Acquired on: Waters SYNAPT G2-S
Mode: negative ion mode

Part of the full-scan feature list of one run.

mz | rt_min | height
234.870 | 0.16 | 3.5e2
440.888 | 0.19 | 6.5e2
322.906 | 0.24 | 3.7e2
314.908 | 0.27 | 3.8e2
368.888 | 0.27 | 3.4e2
728.846 | 0.29 | 3.3e2
582.875 | 0.34 | 4.5e2
290.886 | 0.36 | 4.4e2
634.799 | 0.37 | 3.6e2
300.903 | 0.42 | 4.1e2
322.858 | 0.44 | 4.4e2
360.915 | 0.45 | 4.8e2
232.925 | 0.45 | 4.2e2
444.865 | 0.45 | 4.0e2
434.919 | 0.49 | 3.9e2
650.864 | 0.49 | 3.8e2
366.929 | 0.51 | 3.9e2
306.916 | 0.52 | 3.6e2
340.867 | 0.54 | 4.8e2
656.882 | 0.54 | 4.7e2
254.927 | 0.56 | 3.5e2
330.915 | 0.56 | 3.5e2
322.912 | 0.56 | 3.4e2
322.865 | 0.59 | 5.5e2
284.930 | 0.59 | 3.4e2
184.877 | 0.64 | 2.1e3
156.895 | 0.64 | 5.8e2
333.058 | 0.65 | 2.3e3
241.012 | 0.65 | 9.4e2
280.020 | 0.65 | 7.9e2
358.008 | 0.65 | 4.5e2
300.049 | 0.67 | 3.0e3
146.867 | 0.67 | 2.8e3
144.870 | 0.67 | 2.8e3
303.001 | 0.67 | 2.5e3
465.054 | 0.67 | 1.8e3
258.038 | 0.67 | 9.8e2
179.842 | 0.67 | 8.7e2
125.874 | 0.67 | 4.8e2
287.053 | 0.69 | 1.4e3
193.816 | 0.69 | 1.4e3
259.022 | 0.69 | 1.2e3
158.847 | 0.69 | 6.5e2
289.033 | 0.69 | 5.4e2
141.868 | 0.69 | 4.6e2
163.840 | 0.69 | 3.6e2
211.001 | 0.71 | 1.0e3
96.970 | 0.71 | 9.8e2
166.834 | 0.71 | 5.0e2
368.058 | 0.72 | 3.1e3
78.959 | 0.72 | 3.0e3
499.051 | 0.72 | 3.0e3
181.029 | 0.72 | 2.9e3
106.981 | 0.72 | 2.3e3
579.083 | 0.72 | 2.2e3
251.018 | 0.72 | 2.1e3
323.028 | 0.72 | 1.7e3
239.017 | 0.72 | 1.7e3
120.013 | 0.72 | 1.7e3
80.965 | 0.72 | 1.4e3
521.033 | 0.72 | 1.3e3
177.041 | 0.72 | 1.2e3
418.041 | 0.72 | 1.1e3
433.112 | 0.72 | 1.1e3
140.012 | 0.72 | 8.1e2
170.997 | 0.72 | 7.7e2
304.067 | 0.72 | 7.6e2
212.023 | 0.72 | 6.0e2
726.078 | 0.74 | 3.3e3
235.039 | 0.74 | 2.9e3
748.061 | 0.74 | 2.7e3
403.046 | 0.74 | 2.5e3
171.007 | 0.74 | 2.5e3
711.991 | 0.74 | 2.1e3
119.035 | 0.74 | 2.0e3
127.052 | 0.74 | 2.0e3
101.025 | 0.74 | 1.7e3
114.020 | 0.74 | 1.6e3
433.055 | 0.74 | 1.5e3
895.058 | 0.74 | 1.4e3
129.019 | 0.74 | 1.4e3
87.009 | 0.74 | 1.4e3
226.039 | 0.74 | 1.4e3
566.993 | 0.74 | 1.3e3
75.009 | 0.74 | 1.1e3
149.045 | 0.74 | 1.1e3
274.104 | 0.74 | 1.1e3
185.057 | 0.74 | 1.1e3
543.013 | 0.74 | 1.1e3
601.065 | 0.74 | 9.5e2
240.019 | 0.74 | 9.4e2
81.953 | 0.74 | 8.6e2
341.108 | 0.77 | 2.7e3
302.051 | 0.77 | 2.2e3
298.023 | 0.77 | 1.9e3
279.027 | 0.77 | 1.7e3
290.088 | 0.77 | 1.6e3
282.028 | 0.77 | 1.5e3
236.023 | 0.77 | 1.1e3
174.041 | 0.77 | 9.5e2
189.034 | 0.77 | 7.3e2
161.046 | 0.77 | 4.8e2
382.100 | 0.79 | 3.5e3
374.087 | 0.79 | 3.5e3
151.985 | 0.79 | 2.8e3
225.088 | 0.79 | 2.2e3
311.037 | 0.79 | 2.2e3
288.975 | 0.79 | 2.1e3
324.090 | 0.79 | 2.1e3
309.076 | 0.79 | 1.2e3
183.963 | 0.79 | 1.1e3
71.014 | 0.79 | 9.7e2
263.069 | 0.79 | 7.1e2
315.081 | 0.79 | 4.9e2
181.966 | 0.80 | 2.4e3
277.073 | 0.80 | 2.4e3
317.146 | 0.80 | 1.7e3
163.040 | 0.80 | 1.1e3
142.051 | 0.80 | 8.4e2
369.097 | 0.80 | 8.2e2
305.069 | 0.80 | 7.1e2
160.062 | 0.80 | 6.6e2
258.045 | 0.82 | 3.0e3
271.103 | 0.82 | 2.3e3
104.035 | 0.82 | 2.3e3
192.034 | 0.82 | 1.5e3
131.047 | 0.82 | 1.3e3
307.115 | 0.82 | 1.3e3
208.985 | 0.82 | 1.1e3
280.042 | 0.82 | 1.0e3
217.033 | 0.82 | 8.1e2
118.051 | 0.84 | 3.6e3
88.041 | 0.84 | 3.2e3
257.112 | 0.84 | 2.5e3
226.070 | 0.84 | 1.9e3
111.020 | 0.84 | 1.8e3
269.123 | 0.84 | 1.1e3
287.103 | 0.84 | 9.3e2
74.025 | 0.84 | 5.8e2
285.118 | 0.84 | 5.3e2
216.031 | 0.85 | 2.9e3
198.049 | 0.85 | 2.5e3
114.056 | 0.85 | 2.0e3
156.028 | 0.85 | 1.8e3
186.038 | 0.85 | 1.7e3
172.986 | 0.85 | 1.4e3
182.044 | 0.85 | 1.3e3
334.024 | 0.85 | 9.2e2
292.003 | 0.85 | 7.2e2
572.924 | 0.85 | 6.9e2
260.021 | 0.85 | 5.9e2
102.957 | 0.85 | 5.5e2
308.960 | 0.87 | 3.4e3
360.974 | 0.87 | 2.9e3
376.947 | 0.87 | 2.6e3
128.960 | 0.87 | 1.9e3
544.869 | 0.87 | 1.5e3
460.908 | 0.87 | 1.5e3
240.973 | 0.87 | 1.2e3
428.960 | 0.87 | 1.1e3
512.921 | 0.87 | 1.0e3
476.881 | 0.87 | 9.9e2
352.004 | 0.87 | 9.0e2
252.046 | 0.87 | 8.7e2
137.036 | 0.87 | 7.9e2
580.908 | 0.87 | 7.4e2
327.993 | 0.87 | 7.2e2
388.020 | 0.87 | 7.1e2
142.013 | 0.87 | 7.0e2
664.869 | 0.87 | 6.8e2
367.978 | 0.87 | 5.7e2
712.793 | 0.87 | 5.5e2
214.069 | 0.87 | 4.8e2
487.955 | 0.87 | 4.6e2
496.948 | 0.87 | 4.5e2
588.895 | 0.87 | 4.5e2
353.996 | 0.87 | 4.1e2
280.908 | 0.89 | 3.4e3
145.098 | 0.89 | 2.8e3
444.935 | 0.89 | 1.9e3
244.031 | 0.89 | 1.8e3
213.086 | 0.89 | 1.8e3
392.921 | 0.89 | 1.7e3
528.895 | 0.89 | 1.6e3
173.105 | 0.89 | 1.5e3
612.856 | 0.89 | 1.4e3
131.083 | 0.89 | 1.4e3
596.882 | 0.89 | 1.3e3
324.934 | 0.89 | 1.2e3
888.700 | 0.89 | 1.1e3
680.842 | 0.89 | 1.1e3
848.762 | 0.89 | 1.1e3
320.034 | 0.89 | 1.1e3
696.817 | 0.89 | 9.9e2
916.753 | 0.89 | 9.1e2
334.920 | 0.89 | 8.9e2
222.050 | 0.89 | 8.4e2
764.804 | 0.89 | 8.3e2
832.789 | 0.89 | 8.2e2
336.007 | 0.89 | 8.0e2
395.980 | 0.89 | 7.9e2
502.842 | 0.89 | 7.3e2
816.816 | 0.89 | 7.0e2
93.046 | 0.89 | 7.0e2
748.830 | 0.89 | 6.6e2
296.882 | 0.89 | 6.6e2
780.777 | 0.89 | 5.4e2
260.005 | 0.89 | 5.1e2
203.018 | 0.89 | 4.9e2
471.982 | 0.89 | 4.7e2
463.967 | 0.89 | 4.3e2
568.830 | 0.91 | 3.5e3
636.818 | 0.91 | 3.0e3
196.947 | 0.91 | 2.9e3
720.779 | 0.91 | 2.7e3
432.856 | 0.91 | 2.6e3
788.764 | 0.91 | 2.5e3
584.804 | 0.91 | 2.4e3
804.737 | 0.91 | 2.3e3
652.790 | 0.91 | 2.3e3
176.044 | 0.91 | 2.2e3
620.843 | 0.91 | 2.2e3
536.883 | 0.91 | 2.1e3
704.805 | 0.91 | 2.1e3
736.752 | 0.91 | 1.9e3
940.712 | 0.91 | 1.8e3
872.725 | 0.91 | 1.7e3
856.752 | 0.91 | 1.6e3
452.921 | 0.91 | 1.6e3
772.792 | 0.91 | 1.5e3
688.830 | 0.91 | 1.4e3
668.765 | 0.91 | 1.4e3
1008.698 | 0.91 | 1.3e3
820.711 | 0.91 | 1.3e3
1024.672 | 0.91 | 1.2e3
312.018 | 0.91 | 1.0e3
840.777 | 0.91 | 1.0e3
604.869 | 0.91 | 1.0e3
638.817 | 0.91 | 1.0e3
738.749 | 0.91 | 9.9e2
752.727 | 0.91 | 9.2e2
972.658 | 0.91 | 7.8e2
824.803 | 0.91 | 7.5e2
756.814 | 0.91 | 6.8e2
790.762 | 0.91 | 6.6e2
908.767 | 0.91 | 6.2e2
520.908 | 0.91 | 6.1e2
890.694 | 0.91 | 5.9e2
672.858 | 0.91 | 5.2e2
968.765 | 0.91 | 4.6e2
984.735 | 0.91 | 4.4e2
1092.660 | 0.92 | 1.5e3
241.092 | 0.92 | 7.7e2
306.017 | 0.92 | 6.6e2
238.932 | 0.92 | 3.9e2
306.919 | 0.92 | 3.5e2
242.944 | 0.95 | 1.2e3
130.967 | 0.95 | 1.2e3
254.925 | 0.95 | 5.1e2
214.015 | 0.95 | 4.5e2
146.961 | 0.95 | 4.4e2
201.136 | 0.97 | 7.8e2
222.983 | 0.97 | 7.0e2
341.110 | 0.97 | 4.5e2
146.046 | 0.99 | 6.2e2
306.063 | 1.00 | 5.2e2
253.965 | 1.00 | 4.4e2
369.041 | 1.00 | 4.3e2
271.004 | 1.00 | 3.8e2
154.997 | 1.00 | 3.7e2
298.952 | 1.02 | 3.9e2
206.002 | 1.02 | 3.9e2
192.034 | 1.04 | 6.7e2
146.983 | 1.04 | 5.0e2
214.048 | 1.04 | 4.5e2
185.009 | 1.04 | 3.6e2
258.041 | 1.05 | 1.4e3
282.027 | 1.05 | 3.9e2
290.088 | 1.05 | 3.4e2
126.004 | 1.05 | 3.3e2
324.117 | 1.07 | 3.1e3
239.066 | 1.07 | 2.3e3
359.156 | 1.07 | 2.2e3
247.044 | 1.07 | 2.1e3
275.031 | 1.07 | 1.6e3
266.028 | 1.07 | 1.5e3
270.978 | 1.07 | 1.3e3
300.036 | 1.07 | 9.1e2
232.974 | 1.07 | 8.5e2
185.994 | 1.07 | 7.9e2
299.068 | 1.07 | 7.1e2
257.113 | 1.07 | 6.9e2
347.036 | 1.07 | 6.5e2
247.994 | 1.07 | 5.8e2
136.029 | 1.07 | 5.1e2
216.050 | 1.07 | 4.9e2
341.036 | 1.09 | 3.1e3
133.015 | 1.09 | 1.1e3
320.042 | 1.09 | 7.1e2
115.004 | 1.09 | 5.7e2
366.050 | 1.09 | 5.5e2
397.030 | 1.09 | 3.8e2
309.045 | 1.11 | 2.1e3
298.022 | 1.11 | 1.5e3
322.058 | 1.11 | 1.5e3
341.015 | 1.11 | 1.3e3
208.984 | 1.11 | 8.5e2
270.984 | 1.11 | 6.4e2
289.018 | 1.11 | 5.5e2
206.962 | 1.11 | 4.4e2
219.013 | 1.11 | 3.3e2
398.045 | 1.13 | 1.9e3
354.081 | 1.13 | 1.7e3
240.996 | 1.13 | 1.5e3
308.982 | 1.13 | 1.5e3
353.009 | 1.13 | 9.0e2
280.983 | 1.13 | 8.2e2
173.009 | 1.13 | 5.6e2
230.967 | 1.13 | 4.9e2
382.043 | 1.13 | 4.1e2
285.022 | 1.13 | 3.6e2
304.102 | 1.15 | 1.1e3
303.010 | 1.15 | 5.4e2
369.099 | 1.15 | 3.7e2
394.072 | 1.17 | 5.5e2
274.038 | 1.17 | 5.0e2
362.023 | 1.17 | 3.4e2
200.056 | 1.19 | 9.6e2
226.015 | 1.19 | 8.9e2
301.120 | 1.19 | 7.8e2
304.071 | 1.19 | 6.8e2
379.088 | 1.19 | 5.1e2
345.999 | 1.19 | 3.9e2
288.054 | 1.19 | 3.7e2
256.117 | 1.20 | 2.0e3
215.054 | 1.20 | 6.9e2
103.040 | 1.20 | 6.4e2
429.070 | 1.20 | 4.6e2
559.088 | 1.20 | 3.6e2
441.080 | 1.20 | 3.5e2
259.019 | 1.20 | 3.4e2
338.023 | 1.22 | 1.1e3
306.096 | 1.22 | 9.7e2
264.019 | 1.22 | 7.0e2
300.024 | 1.22 | 6.9e2
491.098 | 1.22 | 6.5e2
382.049 | 1.22 | 4.8e2
379.006 | 1.22 | 4.1e2
427.084 | 1.24 | 2.4e3
270.036 | 1.24 | 2.3e3
238.025 | 1.24 | 1.8e3
119.051 | 1.24 | 1.6e3
331.091 | 1.24 | 9.1e2
395.112 | 1.24 | 8.3e2
421.076 | 1.24 | 7.6e2
93.035 | 1.24 | 7.1e2
433.066 | 1.24 | 6.9e2
147.067 | 1.24 | 6.6e2
470.125 | 1.24 | 6.5e2
327.063 | 1.24 | 6.5e2
406.010 | 1.24 | 6.3e2
233.087 | 1.24 | 5.6e2
310.024 | 1.24 | 5.3e2
469.116 | 1.24 | 5.3e2
496.174 | 1.24 | 4.8e2
473.090 | 1.24 | 4.6e2
343.989 | 1.24 | 4.4e2
240.022 | 1.24 | 4.4e2
318.060 | 1.24 | 4.1e2
72.009 | 1.24 | 4.0e2
283.139 | 1.24 | 3.5e2
486.218 | 1.25 | 1.4e3
401.130 | 1.25 | 1.3e3
355.125 | 1.25 | 1.3e3
423.112 | 1.25 | 1.1e3
554.205 | 1.25 | 8.9e2
263.097 | 1.25 | 8.3e2
508.202 | 1.25 | 6.8e2
518.155 | 1.25 | 4.9e2
576.186 | 1.25 | 4.5e2
501.055 | 1.25 | 4.4e2
480.201 | 1.25 | 4.3e2
445.156 | 1.25 | 4.2e2
463.101 | 1.25 | 3.6e2
224.023 | 1.27 | 5.4e2
531.151 | 1.27 | 4.3e2
378.077 | 1.27 | 3.6e2
283.128 | 1.29 | 3.1e3
281.112 | 1.29 | 1.4e3
130.051 | 1.29 | 9.1e2
389.160 | 1.29 | 4.6e2
395.177 | 1.29 | 4.1e2
277.084 | 1.32 | 1.1e3
599.271 | 1.32 | 7.5e2
230.012 | 1.32 | 7.0e2
288.107 | 1.32 | 5.3e2
362.111 | 1.32 | 5.0e2
820.336 | 1.32 | 3.5e2
131.091 | 1.33 | 2.3e3
447.197 | 1.33 | 8.3e2
